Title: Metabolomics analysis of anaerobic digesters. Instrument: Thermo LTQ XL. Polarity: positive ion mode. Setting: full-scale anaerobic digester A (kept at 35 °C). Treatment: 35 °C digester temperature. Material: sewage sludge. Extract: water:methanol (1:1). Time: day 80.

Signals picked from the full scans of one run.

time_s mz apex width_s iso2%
506 164.049 9.0e3 58 -
507 231.170 6.5e4 15 -
507 499.778 3.5e4 10 -
507 453.285 2.6e4 12 -
507 510.243 1.1e4 14 -
507 212.086 1.0e4 11 -
507 254.157 7.8e3 19 -
508 60.044 3.6e5 10 -
508 64.015 2.8e5 19 -
508 165.109 1.2e5 14 -
508 74.096 8.0e4 50 -
508 109.076 1.2e4 21 -
508 95.060 1.1e4 12 -
508 146.099 8.0e3 11 -
509 350.068 4.9e4 59 -
509 489.314 3.8e4 16 -
509 286.106 1.6e4 19 -
509 98.975 1.1e4 18 -
509 444.280 1.1e4 21 -
509 364.091 1.0e4 56 -
509 105.042 1.0e4 55 -
509 73.076 8.4e3 7 -
509 107.055 7.9e3 7 -
509 172.152 7.7e3 7 -
510 164.114 3.5e4 11 -
510 268.096 2.1e4 8 -
510 178.125 1.8e4 16 -
510 325.072 1.3e4 19 -
510 585.407 1.1e4 15 -
510 524.305 9.9e3 12 -
510 685.486 8.9e3 7 -
510 207.159 8.1e3 68 -
511 192.141 3.7e4 4 -
511 164.117 1.4e4 7 -
511 332.218 1.2e4 33 -
511 453.787 1.2e4 18 -
511 355.024 1.0e4 10 -
511 556.386 8.6e3 6 -
511 95.024 7.8e3 8 -
512 146.093 1.5e4 18 -
512 463.749 1.1e4 22 -
513 370.998 2.0e4 20 -
513 114.091 1.8e4 22 -
514 521.791 2.6e4 12 -
514 286.123 1.0e4 10 -
514 511.828 2.4e4 14 -
514 286.106 1.5e4 36 -
514 330.264 1.2e4 9 -
514 114.893 8.0e3 17 -
514 314.280 7.9e3 12 -
515 334.045 8.1e3 13 -
515 182.031 7.9e3 18 -
516 302.207 1.5e4 15 -
516 104.107 1.3e4 5 -
516 611.354 8.0e3 14 -
517 117.113 1.1e5 22 -
517 153.090 5.5e4 30 -
517 205.097 1.1e4 18 -
517 522.292 1.1e4 16 -
518 511.326 4.7e4 15 -
518 293.127 1.1e4 58 -
518 126.022 1.0e4 6 -
519 294.929 8.3e3 6 -
520 60.044 3.2e5 14 -
520 475.298 2.2e4 18 -
520 123.089 1.1e4 22 -
521 543.804 2.7e4 9 -
521 497.311 2.1e4 13 -
521 533.841 1.8e4 6 -
521 485.762 1.6e4 20 -
521 532.256 1.0e4 15 -
521 488.307 8.8e3 8 -
521 163.968 8.3e3 7 -
523 64.015 2.7e5 9 -
523 316.223 1.9e4 11 -
523 81.044 1.1e4 37 -
523 533.339 2.8e4 11 -
524 59.061 2.8e4 9 -
524 288.117 1.2e4 34 -
525 507.775 2.4e4 5 -
525 555.857 1.4e4 5 -
525 289.112 9.6e3 39 -
526 217.154 1.7e4 11 -
526 529.788 1.6e4 6 -
526 56.049 8.1e3 18 -
527 126.021 2.8e4 24 -
527 576.281 8.7e3 12 -
528 140.001 1.8e5 40 -
528 166.086 5.4e4 13 -
528 81.987 2.5e4 24 -
528 318.202 1.4e4 12 -
528 98.975 1.4e4 10 -
528 348.290 1.2e4 6 -
528 519.826 1.1e4 15 -
528 497.813 8.9e3 15 -
529 60.044 3.3e5 8 -
529 555.352 2.5e4 14 -
529 565.818 2.5e4 11 -
529 359.228 1.1e4 20 -
530 155.087 2.4e4 7 -
530 114.091 1.4e4 42 -
530 73.076 7.5e3 16 -
531 153.032 1.3e4 22 -
531 107.055 9.9e3 5 -
531 143.048 8.8e3 28 -
531 141.005 8.4e3 12 -
532 266.157 1.6e4 25 -
532 273.030 1.1e4 34 -
532 611.355 1.1e4 14 -
533 286.120 2.0e4 11 -
533 112.895 1.8e4 13 -
533 519.324 1.6e4 20 -
533 60.055 1.4e4 13 -
533 373.244 1.2e4 22 -
533 286.107 1.8e4 9 -
533 212.086 8.9e3 11 -
534 64.015 3.5e5 11 -
534 235.074 6.2e4 44 -
534 104.992 2.7e4 15 -
534 587.831 2.4e4 12 -
534 598.296 1.8e4 10 -
535 524.305 8.9e3 18 -
536 60.044 3.2e5 10 -
536 577.366 2.5e4 8 -
536 79.988 1.5e4 14 -
536 123.093 8.1e3 16 -
537 563.351 1.4e4 16 -
537 129.102 8.7e3 44 -
537 199.180 7.8e3 19 -
538 124.095 2.4e4 12 -
538 588.332 1.2e4 19 -
539 325.071 2.3e4 8 -
539 551.801 1.4e4 15 -
539 541.336 1.2e4 19 -
539 562.267 1.2e4 13 -
540 411.321 1.2e4 94 -
541 64.015 3.8e5 5 -
541 178.125 2.0e4 13 -
541 124.086 1.1e4 23 -
541 202.969 7.9e3 13 -
541 181.028 2.1e5 56 -
541 268.097 2.6e4 9 -
541 126.021 1.9e4 9 -
541 289.112 1.5e4 24 -
541 573.815 1.3e4 13 -
542 112.895 2.9e4 11 -
543 609.844 2.4e4 9 -
543 256.964 1.2e4 35 -
543 563.851 1.1e4 6 -
544 620.308 1.4e4 13 -
544 158.987 1.0e4 10 -
544 382.028 7.6e3 15 -
545 599.379 2.6e4 15 -
546 162.148 1.5e4 10 -
547 60.044 3.5e5 12 -
547 140.001 2.6e5 22 -
547 117.113 8.6e4 35 -
547 104.992 3.1e4 15 -
547 233.149 2.3e4 13 -
547 354.941 1.7e4 15 -
547 302.207 1.5e4 18 -
547 632.359 1.3e4 13 -
547 606.293 1.1e4 10 -
547 321.131 8.0e3 10 -
547 207.159 7.6e3 15 -
548 325.072 2.7e4 13 -
548 621.392 1.8e4 6 -
548 642.322 1.6e4 15 -
548 309.098 1.3e4 22 -
549 262.981 1.5e4 13 -
549 585.363 1.0e4 17 -
550 104.106 1.1e4 10 -
550 206.046 1.3e4 30 -
550 568.331 9.2e3 17 -
550 355.024 7.7e3 13 -
551 455.347 2.1e4 22 -
551 286.106 1.9e4 15 -
551 86.096 1.4e4 18 -
551 664.837 8.7e3 15 -
552 222.005 1.8e4 61 -
552 391.284 1.1e4 68 -
552 286.128 1.0e4 8 -
552 499.373 1.0e4 22 -
552 77.071 8.9e3 15 -
553 132.101 1.4e5 25 -
553 158.012 3.3e4 18 -
553 335.110 2.1e4 15 -
553 275.110 1.6e4 12 -
553 291.084 1.2e4 22 -
553 378.322 9.5e3 8 -
553 60.349 8.7e3 79 -
554 203.139 4.3e4 10 -
554 98.975 1.7e4 10 -
554 86.096 1.3e4 16 -
554 237.979 8.7e3 17 -
555 104.992 3.5e4 9 -
555 362.025 7.8e3 10 -
556 60.044 3.1e5 4 -
556 631.857 1.8e4 18 -
556 664.336 1.5e4 20 -
556 643.405 1.4e4 18 -
557 286.106 2.3e4 33 -
557 319.136 2.1e4 15 -
557 348.053 1.7e4 30 -
557 179.035 1.3e4 23 -
557 654.372 1.2e4 10 -
557 170.146 7.8e3 28 -
557 617.842 7.6e3 12 -
558 164.107 2.4e4 12 -
558 268.103 2.0e4 37 -
558 686.348 1.2e4 9 -
558 79.990 1.2e4 5 -
559 56.049 8.5e3 6 -
559 286.120 2.7e4 21 -
559 567.328 2.4e4 70 -
559 653.871 2.0e4 17 -
559 182.031 1.1e4 56 -
559 237.090 1.1e4 28 -
560 60.044 3.6e5 7 -
560 118.086 1.1e5 21 -
560 523.302 2.8e4 57 -
560 665.419 1.4e4 13 -
560 346.051 1.1e4 35 -
560 269.100 1.0e4 17 -
560 607.377 9.9e3 22 -
560 144.982 7.9e3 7 -
561 182.081 1.7e4 18 -
562 180.978 4.6e4 61 -
562 207.158 7.8e3 4 -
562 359.228 7.7e3 13 -
563 325.073 3.4e4 15 -
563 179.048 3.3e4 18 -
565 96.921 1.7e4 8 -
566 268.097 2.9e4 20 -
566 379.136 2.5e4 18 -
566 675.884 1.6e4 17 -
566 363.162 1.4e4 15 -
567 196.952 1.2e5 53 -
567 170.128 9.5e4 36 -
567 165.109 7.7e4 12 -
567 104.992 3.9e4 13 -
567 112.895 3.2e4 29 -
567 254.157 1.0e4 30 -
567 122.964 9.6e3 16 -
567 184.045 8.7e3 13 -
567 177.142 7.9e3 5 -
568 60.044 3.6e5 8 -
568 158.996 9.8e4 65 -
568 287.036 3.4e4 17 -
568 256.964 2.0e4 22 -
568 306.263 1.2e4 21 -
568 77.071 1.2e4 21 -
568 304.063 1.2e4 16 -
568 234.917 1.0e4 29 -
569 697.897 9.0e3 24 -
570 178.125 3.8e4 50 -
570 200.019 9.8e3 11 -
571 140.001 2.3e5 28 -
571 165.109 6.0e4 4 -
571 687.432 9.5e3 19 -
571 284.085 9.0e3 14 -
571 324.992 8.1e3 19 -
572 330.042 2.2e4 14 -
572 98.975 1.8e4 5 -
572 423.162 1.8e4 10 -
572 309.098 1.6e4 14 -
572 407.188 1.1e4 10 -
572 217.004 9.5e3 11 -
572 164.140 8.2e3 11 -
572 207.159 8.1e3 14 -
573 136.940 3.3e5 22 -
573 120.966 1.7e5 56 -
573 192.141 7.7e4 58 -
573 218.943 1.6e4 21 -
573 324.061 8.2e3 15 -
574 81.987 4.9e4 13 -
574 218.033 4.6e4 55 -
574 219.134 2.2e4 19 -
574 316.985 1.9e4 30 -
574 150.058 1.5e4 14 -
574 104.107 1.5e4 30 -
575 105.042 1.3e4 19 -
575 164.100 9.4e3 9 -
575 189.123 8.9e3 10 -
576 219.017 9.4e4 52 -
576 165.109 8.5e4 10 -
576 382.028 1.8e4 18 -
576 709.445 1.4e4 11 -
576 114.892 1.2e4 64 -
576 198.950 9.2e3 21 -
577 325.073 6.2e4 25 -
577 201.026 4.2e4 57 -
577 199.039 4.1e4 27 -
577 256.973 3.0e4 43 -
577 479.276 2.8e4 49 -
577 309.098 2.7e4 13 -
577 288.117 2.2e4 9 -
577 315.031 1.5e4 16 -
577 338.967 1.4e4 36 -
577 223.074 1.3e4 17 -
577 507.328 1.3e4 36 -
577 204.015 1.2e4 27 -
577 362.025 1.0e4 9 -
577 286.131 9.5e3 16 -
577 220.075 9.0e3 15 -
577 155.154 8.7e3 7 -
578 268.103 2.6e4 21 -
578 286.120 2.4e4 9 -
578 430.301 1.7e4 13 -
578 96.921 1.5e4 12 -
578 334.073 9.4e3 20 -
579 164.106 3.0e4 15 -
579 240.999 2.1e4 39 -
579 364.284 2.1e4 10 -
579 297.991 2.1e4 59 -
579 286.097 1.6e4 5 -
579 237.979 1.5e4 4 -
579 730.373 1.2e4 7 -
579 145.108 9.9e3 11 -
579 568.332 9.0e3 27 -
579 202.969 8.6e3 39 -
580 278.955 3.1e4 26 -
580 384.082 2.6e4 30 -
580 294.929 2.5e4 44 -
580 286.098 1.6e4 20 -
580 611.354 1.4e4 55 -
580 124.095 1.3e4 39 -
580 144.982 1.1e4 19 -
580 158.984 9.6e3 60 -
580 277.104 9.1e3 11 -
581 138.938 3.0e4 53 -
581 274.176 9.9e3 13 -
581 263.178 8.4e3 6 -
582 88.075 1.1e5 38 -
582 203.139 3.1e4 15 -
582 398.002 1.6e4 21 -
583 74.096 1.3e5 41 -
584 118.086 1.6e5 9 -
584 524.305 9.9e3 32 -
584 243.287 8.6e3 20 -
584 65.019 8.0e3 9 -
585 326.067 4.6e4 28 -
585 343.003 2.1e4 16 -
585 310.092 1.7e4 27 -
585 419.276 1.1e4 37 -
585 455.347 9.3e3 14 -
585 731.959 8.2e3 5 -
586 104.992 5.1e4 29 -
586 467.188 1.0e4 20 -
587 88.075 1.1e5 45 -
587 286.106 3.8e4 6 -
587 204.141 2.2e4 32 -
587 406.202 1.2e4 21 -
587 83.060 9.6e3 26 -
588 59.059 3.4e4 5 -
588 286.122 2.8e4 6 -
588 260.044 2.3e4 24 -
588 200.027 9.1e3 9 -
589 60.044 3.7e5 20 -
589 332.058 3.1e5 15 -
589 322.073 6.5e4 16 -
589 326.067 5.1e4 12 -
589 316.063 3.7e4 13 -
589 370.014 3.6e4 14 -
589 309.099 2.1e4 15 -
589 289.112 1.6e4 15 -
589 189.123 1.2e4 37 -
589 324.062 1.1e4 23 -
590 349.084 4.0e4 12 -
590 334.053 2.0e4 14 -
590 354.040 1.5e4 15 -
590 241.049 1.5e4 39 -
590 222.152 1.1e4 35 -
590 327.029 1.0e4 11 -
590 269.103 7.8e3 5 -
591 305.047 1.0e5 16 -
591 324.063 1.3e4 12 -
591 286.100 1.3e4 15 -
591 555.241 1.0e4 14 -
591 314.047 9.9e3 13 -
592 480.279 1.4e4 8 -
592 508.325 1.3e4 8 -
592 260.160 1.0e4 17 -
592 115.086 7.9e3 7 -
593 224.070 4.1e4 15 -
593 333.061 2.5e4 13 -
593 77.070 1.0e4 7 -
593 105.042 1.1e4 9 -
594 435.250 1.4e4 8 -
594 306.263 9.1e3 11 -
595 307.043 1.1e4 15 -
595 286.254 8.3e3 9 -
596 308.095 2.9e5 29 -
596 268.098 2.1e4 18 -
596 146.093 1.4e4 13 -
596 286.127 1.4e4 33 -
596 79.990 1.0e4 4 -
597 166.106 8.2e4 30 -
597 609.175 2.4e4 4 -
597 247.057 2.1e4 6 -
